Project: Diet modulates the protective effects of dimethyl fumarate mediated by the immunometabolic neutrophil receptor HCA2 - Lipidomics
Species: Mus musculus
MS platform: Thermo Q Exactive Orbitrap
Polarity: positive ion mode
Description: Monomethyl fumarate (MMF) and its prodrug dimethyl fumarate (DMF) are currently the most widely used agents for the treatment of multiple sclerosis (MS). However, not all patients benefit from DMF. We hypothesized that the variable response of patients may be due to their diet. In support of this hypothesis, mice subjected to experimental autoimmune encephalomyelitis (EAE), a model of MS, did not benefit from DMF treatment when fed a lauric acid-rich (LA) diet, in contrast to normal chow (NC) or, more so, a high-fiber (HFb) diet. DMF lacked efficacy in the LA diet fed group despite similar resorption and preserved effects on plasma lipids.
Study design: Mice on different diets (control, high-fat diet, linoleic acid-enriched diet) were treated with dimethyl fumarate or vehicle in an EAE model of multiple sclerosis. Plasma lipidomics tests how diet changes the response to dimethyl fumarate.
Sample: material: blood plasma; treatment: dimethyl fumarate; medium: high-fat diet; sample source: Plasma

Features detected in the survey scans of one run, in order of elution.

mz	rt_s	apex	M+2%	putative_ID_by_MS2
652.868	76	1.1e7	-
619.307	76	1.1e7	-
773.397	78	9.3e7	-
751.384	78	9.0e7	-
817.422	78	7.8e7	-
729.371	78	7.4e7	-
743.397	78	7.3e7	-
787.423	78	7.1e7	-
765.410	78	7.1e7	-
721.384	78	6.9e7	-
839.435	78	6.8e7	-
707.358	78	6.7e7	-
699.371	78	6.3e7	-
831.449	78	6.1e7	-
809.436	78	6.0e7	-
853.461	78	5.0e7	-
677.358	78	4.1e7	-
875.474	78	4.1e7	-
663.332	78	3.4e7	-
655.345	78	3.4e7	-
897.488	78	3.0e7	-
869.436	78	3.0e7	-
781.384	78	2.9e7	-
737.358	78	2.4e7	-
633.333	78	2.2e7	-
759.872	78	1.9e7	-
715.346	78	1.8e7	-
1347.701	78	1.7e7	-
1391.727	78	1.6e7	-
1331.728	78	1.6e7	29
611.320	78	1.5e7	-
1303.675	78	1.5e7	28
913.460	78	1.5e7	-
1287.702	78	1.5e7	24
1199.649	78	1.4e7	-
1243.674	78	1.4e7	40
1419.777	78	1.4e7	-
972.015	78	1.3e7	-
1375.755	78	1.3e7	34
935.474	78	1.3e7	-
1435.754	78	1.2e7	-
1155.624	78	1.2e7	-
1259.649	78	1.2e7	-
1523.804	78	1.1e7	-
749.408	80	1.1e7	-
427.264	94	1.2e7	-
279.114	101	8.3e7	4
518.321	137	4.5e7	5	LPC 18:3, C26H48NO7P [M+H]+
468.306	137	2.5e7	4	LPC 14:0, C22H46NO7P [M+H]+
590.319	143	1.4e7	9
568.337	146	1.8e8	6	LPC 22:6, C30H50NO7P [M+H]+
494.322	146	7.6e7	4
566.319	149	2.6e7	-
1111.665	149	2.5e7	-
1037.652	149	1.2e7	-
1087.667	152	1.5e8	20
1109.649	152	3.2e7	-
544.337	155	1.1e9	6
1085.649	155	2.7e7	-
526.327	155	2.1e7	-
520.337	158	1.6e9	5
1063.667	158	2.2e8	21
1604.978	158	1.2e7	52
1039.667	160	2.7e8	21
502.326	160	4.0e7	-
482.321	160	1.4e7	-
1580.979	160	1.0e7	79
455.270	164	6.7e7	-
1061.648	164	5.6e7	-
542.318	164	4.0e7	-
483.245	164	1.1e7	-
1015.659	172	1.7e7	-
1037.647	172	1.4e7	-
570.351	175	2.0e8	7
546.352	175	9.3e7	6
1065.681	175	4.1e7	-
1042.684	175	1.3e7	-
592.333	175	1.1e7	-
1088.666	175	1.1e7	-
518.318	178	4.0e7	-
884.555	181	1.1e7	-
1013.648	184	7.4e7	-	C48H100N2NaO14P2+
496.337	186	2.3e9	5	C24H51NO7P+
991.667	186	6.4e8	16	C48H101N2O14P2+
478.326	186	7.1e7	4
1508.978	186	2.6e7	36
1486.996	186	1.2e7	-
1261.313	186	1.2e7	-
855.538	190	1.2e7	-
1017.682	192	1.4e8	20
1024.726	192	5.1e7	19
572.367	192	2.1e7	-	LPC 22:4, C30H54NO7P [M+H]+
522.352	196	8.5e8	5
529.396	196	2.2e8	5
1043.697	196	9.6e7	17	C52H105N2O14P2+
1050.741	196	4.7e7	-
1039.664	196	3.3e7	-
504.341	196	1.9e7	-
528.389	196	1.3e7	-
1065.679	199	3.9e7	22	C52H104N2NaO14P2+
1072.723	199	1.7e7	-
544.334	202	4.3e7	5
703.791	202	1.1e7	-
485.261	202	1.1e7	-
659.765	204	1.7e7	-
674.440	204	1.6e7	-
689.115	204	1.3e7	-
540.362	204	1.2e7	-
958.617	204	1.2e7	-
548.367	207	3.3e7	6
645.089	207	1.8e7	-
936.604	207	1.5e7	-
892.578	210	2.7e7	-
914.591	210	2.1e7	-
630.414	210	1.6e7	-
870.565	213	3.1e7	-
615.739	213	1.4e7	-
601.063	213	1.2e7	-
482.358	215	3.7e7	5
848.553	215	3.2e7	-
826.540	215	3.0e7	-
510.353	218	6.4e7	5
804.527	218	2.4e7	-
782.514	218	1.6e7	-
616.173	221	1.8e7	9
508.374	224	2.1e7	-
524.369	239	3.1e9	5	C26H55NO7P+
1047.730	239	7.0e8	19	C52H109N2O14P2+
1069.712	239	1.6e8	20	C52H108N2NaO14P2+
506.358	239	7.6e7	4	C26H53NO6P+
1593.073	239	4.7e7	47
1593.575	239	2.7e7	-
1331.393	239	2.4e7	-
1070.214	239	1.9e7	-
1571.091	239	1.5e7	-
1073.746	242	1.7e7	20
550.384	245	4.3e7	7	LPC 20:1, C28H56NO7P [M+H]+
482.322	245	1.2e7	-
546.351	247	1.5e8	5	C26H54NNaO7P+
487.278	247	3.4e7	5
538.387	263	3.1e7	6	LPC 19:0, C27H56NO7P [M+H]+
510.392	263	1.0e7	4
552.402	290	2.4e7	6	LPC 20:0, C28H58NO7P [M+H]+
675.677	350	5.1e7	12
338.341	350	4.3e7	3	FA 22:1 amide, C22H43NO [M+H]+
675.544	418	1.6e7	9	C37H75N2O6P [M+H]+
778.538	419	1.1e7	-	C44H76NO8P [M+H]+
854.568	424	4.1e7	16	PC 42:10, C50H80NO8P [M+H]+
1372.794	424	1.6e7	31
804.552	427	4.5e7	15	C46H79NO8P+
701.558	429	1.1e8	11	C39H77N2O6P [M+H]+
723.540	429	3.4e7	10	C39H77N2NaO6P+
754.537	435	4.2e7	13
852.549	445	4.7e7	-
608.463	445	2.0e7	7	LPC 24:0, C32H66NO7P [M+H]+
830.568	447	2.8e8	16
780.552	447	2.4e8	13	C44H78NO8P [M+H]+
802.534	447	4.0e7	-
730.536	448	9.4e7	11	PC 32:2, C40H76NO8P [M+H]+
752.519	448	1.5e7	-	C40H76NO8P [M+Na]+
778.533	458	5.9e7	-	C42H78NO8P [M+Na]+
689.557	458	5.6e7	10
711.539	458	1.3e7	11
756.552	461	4.8e8	13	C42H78NO8P [M+H]+
806.567	464	1.0e9	14	C46H81NO8P+
828.548	464	1.0e8	-
1612.127	464	2.7e7	59
1634.109	464	2.2e7	61
1562.111	464	2.0e7	-
1584.093	464	1.6e7	-
896.535	464	1.2e7	17
599.502	473	4.1e7	10
876.557	473	2.0e7	-
719.568	473	1.5e7	-	C39H79N2O7P [M+H]+
782.568	478	1.0e9	14
804.549	478	9.5e7	-
1564.127	478	2.5e7	51
1586.108	478	1.8e7	95
856.583	481	8.7e7	17	C50H83NO8P+
768.553	481	3.9e7	13
625.517	481	3.3e7	12	C41H69O4+
902.573	481	1.6e7	17
575.502	485	1.1e7	7	C37H68O5 [M+H-H2O]+
794.568	493	2.4e7	14	C45H80NO8P [M+H]+
778.534	495	5.2e7	-	C42H78NNaO8P+
756.553	499	3.6e8	12
744.553	499	6.5e7	12	C41H78NO8P [M+H]+
1194.816	499	4.4e7	35
805.620	501	2.8e7	-
1562.109	504	1.6e7	52
806.568	508	2.8e9	16	C46H81NO8P+
703.573	508	9.6e8	11
1612.127	508	1.9e8	60
1509.133	508	9.8e7	50
1634.108	508	3.8e7	65
1531.114	508	3.2e7	54
770.568	508	2.9e7	12	C43H81NO8P+
1406.138	508	1.8e7	41
1986.393	508	1.2e7	-
828.548	510	7.7e7	21
